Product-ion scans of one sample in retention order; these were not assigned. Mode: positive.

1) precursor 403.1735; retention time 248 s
strong (>30%): 403.173 271.094
medium (5-30%): 329.137 199.037
weak (<5%): 373.128 343.210 329.193 285.167 271.151 255.101 213.109 213.052 211.073 197.058 195.078 154.039 100.112

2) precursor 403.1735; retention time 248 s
strong (>30%): 329.168 271.122
medium (5-30%): 394.360 386.362 385.224 371.173 345.225 343.232 285.220 269.137 213.025 211.043 199.012 197.043
weak (<5%): 395.292 384.412 373.183 367.266 340.273 327.083 325.161 313.241 183.184 154.087

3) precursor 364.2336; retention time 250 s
strong (>30%): 346.291 301.161 169.063 123.066 115.050
medium (5-30%): 355.892 347.227 332.328 329.316 328.340 319.142 290.287 283.284 267.224 261.187 251.763 251.147 248.224 203.067 201.224 183.180 165.189 157.155 139.166 125.091 109.145 97.056
weak (<5%): 307.294 247.232 244.020 242.850 233.288 215.187 205.216 173.168 137.085

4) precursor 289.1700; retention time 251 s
strong (>30%): 272.290 271.240 244.225
medium (5-30%): 261.312 257.289 254.260 253.242 243.234 229.210 227.249 215.254 213.174 169.157
weak (<5%): 270.300 250.255 247.289 225.274 217.178 202.096 200.013 189.104 165.067 161.095 149.138 139.129 133.015 125.169 85.101

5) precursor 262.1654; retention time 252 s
strong (>30%): 245.155 236.743 221.133 209.118 207.116 205.082 193.101 166.056 133.101 129.091 123.079

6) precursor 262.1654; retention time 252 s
strong (>30%): 245.193 227.197
medium (5-30%): 228.145 216.943 209.009 205.201 202.251 185.220 171.058 127.052 113.154 111.146 109.105
weak (<5%): 246.040 235.214 230.292 221.186 217.896 213.252 212.134 205.990 203.183 199.224 193.238 190.092 188.171 187.230 174.214 137.135 131.049 112.119

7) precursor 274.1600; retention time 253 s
strong (>30%): 239.128 221.117 211.133 193.122 113.060
medium (5-30%): 257.138 203.107 175.112 170.002 169.123 151.111 147.117 111.081 111.044 109.065 101.060
weak (<5%): 224.258 176.177 165.128 156.074 106.952 91.909

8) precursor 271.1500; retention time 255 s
strong (>30%): 253.190 197.110 113.078
medium (5-30%): 254.192 243.279 239.213 235.116 228.229 227.278 225.145 213.123 211.182 195.084 187.095 183.196 171.213 141.107 140.178 139.036 138.017 137.003 131.115 123.123 101.085
weak (<5%): 229.217 205.208 201.190 200.210 185.165 181.167 169.172 153.085 125.058 121.149 111.046 95.120

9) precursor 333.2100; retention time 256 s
strong (>30%): 333.209 315.196
medium (5-30%): 297.185 231.138 217.122 205.159 201.091 199.112 189.128 111.044
weak (<5%): 321.698 287.200 287.165 277.128 269.189 224.963 219.099 203.144 187.148 154.061 133.065 115.075 107.085 101.060 99.081

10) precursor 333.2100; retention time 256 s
strong (>30%): 315.206
medium (5-30%): 316.306 297.200 288.208 287.166 270.186 269.156 219.138 217.166 205.151 201.096 199.229 189.116 187.159
weak (<5%): 317.183 305.349 301.246 289.185 274.266 273.270 255.106 252.114 251.202 233.199 231.223 207.191 197.092 171.207

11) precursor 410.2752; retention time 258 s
strong (>30%): 392.331 347.223 334.166 329.141 141.088 123.098 97.078
medium (5-30%): 393.361 378.326 365.266 319.269 313.138 304.262 295.286 289.359 273.206 263.311 260.123 246.134 229.122 215.159 205.122 195.197 190.141 181.137 171.064 165.125 157.055 139.125 131.042 125.077 115.033 113.049 111.097 101.082 99.074

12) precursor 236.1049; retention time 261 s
strong (>30%): 159.098
medium (5-30%): 219.134 218.198 138.134
weak (<5%): 204.184 194.233 190.227 180.203 176.219 160.124

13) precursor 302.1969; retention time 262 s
strong (>30%): 285.273 284.314 267.204 239.147
medium (5-30%): 256.782 228.239 203.202 199.179 179.146 173.192 168.070 161.170 125.130 123.164 100.901 99.130
weak (<5%): 270.186 240.080 227.220 213.865 200.233 191.229 185.224 183.154 175.171 167.165 159.166 97.080

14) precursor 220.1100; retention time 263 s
strong (>30%): 138.134
medium (5-30%): 203.167 202.164 185.225 178.168 162.137
weak (<5%): 188.153 174.216 149.916 139.145

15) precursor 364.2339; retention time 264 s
strong (>30%): 348.260 334.267 303.165 123.048 97.083
medium (5-30%): 349.257 331.351 330.270 321.206 320.232 310.136 309.308 308.163 307.247 306.228 290.177 287.223 285.240 281.199 278.288 269.210 229.174 215.186 205.183 181.205 171.111 157.084 155.133 145.155 141.078 137.167 131.063 115.055 113.153 99.106
weak (<5%): 125.093

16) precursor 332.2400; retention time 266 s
strong (>30%): 315.225 273.234 269.261 255.255 145.021 85.054
medium (5-30%): 314.272 297.222 287.249 251.221 229.269 211.216 171.190 153.176
weak (<5%): 300.238 274.094 256.324 169.123 141.141 139.138 135.095 123.095

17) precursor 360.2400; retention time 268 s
strong (>30%): 315.200 297.173
medium (5-30%): 343.236 342.274 325.386 279.154 270.231 169.074
weak (<5%): 329.136 328.272 324.361 317.243 272.155 271.159 261.281 257.183 239.142 237.251 197.181 139.103 125.050 123.115 121.155 99.106 97.093

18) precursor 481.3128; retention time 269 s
strong (>30%): 473.419 472.724 463.357 423.288 405.230 387.220 369.163
medium (5-30%): 464.363 450.323 449.291 436.355 421.221 418.330 407.211 400.287 393.252 353.329 318.336 296.154 273.738 266.249 215.198 181.200 157.083 122.998
weak (<5%): 475.202 437.305 425.178 406.433 349.072 335.324 295.166 282.234 255.119 254.195 155.135

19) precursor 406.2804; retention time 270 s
strong (>30%): 322.176 304.166 220.108
medium (5-30%): 238.119 100.112 97.065
weak (<5%): 374.073 342.044 248.103 139.112 137.096 123.081 121.101 115.075 113.060 111.081 99.044

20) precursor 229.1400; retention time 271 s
strong (>30%): 212.188 211.167 183.186
medium (5-30%): 171.194 170.128 169.208 155.124
weak (<5%): 194.188 187.210 185.162 184.066 157.144 143.154 141.162 138.042 131.160 127.124 113.129

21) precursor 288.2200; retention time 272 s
strong (>30%): 271.130 243.126 229.143
medium (5-30%): 270.149 256.161 253.220 230.188 225.183 169.138 158.203 156.129 127.161 101.132 85.097
weak (<5%): 252.250 228.265 216.161 214.117 213.078 211.120 189.242 183.107 167.149 165.144 146.115 115.121

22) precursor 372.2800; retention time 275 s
strong (>30%): 355.273 354.264 327.318 309.199 263.163
medium (5-30%): 363.379 340.273 337.410 328.279 319.282 312.267 301.300 291.269 251.200 222.179
weak (<5%): 341.170 314.299 313.226 309.996 299.200 298.208 274.183 269.239 268.256 266.185 260.242 259.261 211.168 210.137 195.231 183.179 178.211 175.194 169.187 157.146 123.092

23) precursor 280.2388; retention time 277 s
strong (>30%): 263.236 262.186 235.205 206.090
medium (5-30%): 252.319 248.207 245.188 239.210 234.174 223.057 222.158 220.153 205.083 168.178 150.032 101.136
weak (<5%): 257.122 250.175 249.111 238.263 237.059 221.169 218.131 206.994 202.260 199.191 190.150 184.205 181.145 169.090 147.096 141.127 139.064 125.160 123.115 110.119

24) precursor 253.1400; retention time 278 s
strong (>30%): 235.154
medium (5-30%): 217.153 211.237 209.180 207.136 195.101 193.138 189.176 175.200 123.052
weak (<5%): 236.166 225.211 197.157 179.126 177.199 155.189 153.087 151.159 137.128 125.114 115.132 113.032

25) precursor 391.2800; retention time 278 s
strong (>30%): 149.023
medium (5-30%): 373.192 359.032 167.033
weak (<5%): 384.652 317.379 289.728 280.234 273.208 233.151 123.080

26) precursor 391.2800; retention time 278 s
strong (>30%): 373.275 279.168 148.966 113.114
medium (5-30%): 374.313 359.328 346.261 328.264 327.233 310.246 261.102 260.008 166.997 71.103
weak (<5%): 382.986 360.242 356.214 355.343 347.135 345.258 333.206 331.227 312.176 301.288 293.283 292.265 291.227 285.908 277.907 237.279 210.228 209.162 193.096 170.057 168.021 123.072

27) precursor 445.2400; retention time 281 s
strong (>30%): 436.950 371.288
medium (5-30%): 429.164 428.414 427.346 413.345 385.369 327.261 313.219 311.242 253.197 239.220 237.194 195.135 183.124 181.104 169.121 137.098
weak (<5%): 409.279 400.291 387.304 382.384 372.333 369.360 357.188 353.325 341.256 332.406 307.288 295.257 267.244 255.257 254.032 197.120 139.067 123.040

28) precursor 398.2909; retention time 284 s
strong (>30%): 381.296 380.305 363.341 353.252 335.310 317.369
medium (5-30%): 389.914 367.254 366.321 362.364 354.319 345.358 340.365 339.260 338.323 327.324 325.255 324.198 311.368 310.301 309.379 299.319 267.178 255.154 195.135
weak (<5%): 355.305 341.317 295.316 285.053 281.194 268.144 251.233 239.216 225.261 184.149 177.123

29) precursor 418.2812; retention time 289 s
strong (>30%): 402.304 401.343 387.184 374.339 356.235
medium (5-30%): 411.373 389.182 385.228 384.367 383.434 375.309 373.224 361.337 359.318 355.253 345.270 338.273 331.280 316.317 293.228 275.146 271.242 233.246 213.153 170.178 169.185 127.123
weak (<5%): 410.489 302.874 301.239 296.261 270.298 249.207 211.207 201.218 123.076

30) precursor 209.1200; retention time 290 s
strong (>30%): 191.177
medium (5-30%): 192.066 163.164 153.115 113.076
weak (<5%): 177.199 165.204 139.031 133.145 123.090 121.120

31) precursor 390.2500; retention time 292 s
strong (>30%): 373.266 372.310 345.369 327.245 309.248
medium (5-30%): 381.650 358.274 355.354 354.440 332.257 330.402 326.360 316.313 314.301 293.255 291.302 269.312 267.239 235.184 227.161 209.154 183.217 179.086 171.168 170.196 169.115 167.059 155.064 153.103 141.060 139.149 137.145 123.110 99.086 88.116
weak (<5%): 181.181

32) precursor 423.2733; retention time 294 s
strong (>30%): 414.864 405.360 391.249 347.240
medium (5-30%): 406.321 378.328 365.358 363.265 360.326 329.348 321.239 213.224
weak (<5%): 388.411 387.379 379.324 364.741 349.356 342.328 339.335 335.301 323.208 322.190 310.986 309.327 279.248 253.250 215.132 171.192 123.120

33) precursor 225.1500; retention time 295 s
strong (>30%): 207.205
medium (5-30%): 197.172 189.162 179.212 165.147 161.171 151.122
weak (<5%): 208.259 193.179 181.126 169.191 167.217 137.133 111.057

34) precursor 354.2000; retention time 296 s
strong (>30%): 336.261 309.292
medium (5-30%): 337.222 322.284 318.301 253.157
weak (<5%): 319.393 308.217 304.216 296.326 294.332 291.139 252.316 182.177

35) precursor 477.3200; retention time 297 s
strong (>30%): 460.339
medium (5-30%): 459.289 445.371 419.334 414.450 401.191
weak (<5%): 469.413 441.316 431.713 403.374 396.375 383.324 377.414 211.193 170.116 123.120

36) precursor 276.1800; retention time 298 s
strong (>30%): 259.167
medium (5-30%): 258.159 241.156 171.038 131.055
weak (<5%): 259.985 244.156 240.193 232.276 230.280 218.120 216.251 213.262 200.202 153.165 127.090 111.073 97.130

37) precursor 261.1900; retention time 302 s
strong (>30%): 243.236 201.160
medium (5-30%): 244.205 233.223 225.246 216.211 215.157 205.207 203.206 187.207 163.176 161.175 149.115 147.133 145.110 133.128
weak (<5%): 244.854 229.142 219.217 202.075 199.205 185.212 173.202 171.159 137.096 113.115 99.032

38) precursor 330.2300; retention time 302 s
strong (>30%): 313.223 312.247 285.237 267.178
medium (5-30%): 298.269 295.237 257.285 249.310 227.184 217.131 207.162 185.108 183.183 169.145
weak (<5%): 302.316 296.934 294.292 286.278 270.256 268.163 266.088 256.208 254.271 253.230 209.205 199.241 198.166 167.178 139.162 137.135 124.089 123.074 111.114

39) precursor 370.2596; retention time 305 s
strong (>30%): 353.308 352.303 338.282 335.306 325.275 307.285
medium (5-30%): 362.316 334.293 326.334 324.237 317.317 312.287 310.280 309.293 296.278 295.314 289.333 272.208 271.279 269.274 267.201 261.229 255.195 254.201 252.258 251.251 249.285 239.196 238.274 227.217 195.190 180.193 170.086 169.008 161.177 138.153

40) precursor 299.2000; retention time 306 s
strong (>30%): 281.204
medium (5-30%): 271.243 267.131 263.207 255.216 254.212 253.209 239.192 228.230 215.165 211.175 203.174 199.163 197.132 185.095 171.117 169.103
weak (<5%): 282.237 257.256 229.181 227.107 225.194 210.256 201.141 187.109 183.223

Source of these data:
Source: Mus musculus; MERS coronavirus
MS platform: LTQ Orbitrap Velos
This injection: strain: C57BL/6J-hDPP4; dose: 5x10^4 pfu; method: lipidomics LC-MS/MS positive mode, LTQ Orbitrap Velos, HSS T3; time: day 2; treatment: icMERS-CoV MA1 infection, 5x10^4 pfu; material: lung
Project: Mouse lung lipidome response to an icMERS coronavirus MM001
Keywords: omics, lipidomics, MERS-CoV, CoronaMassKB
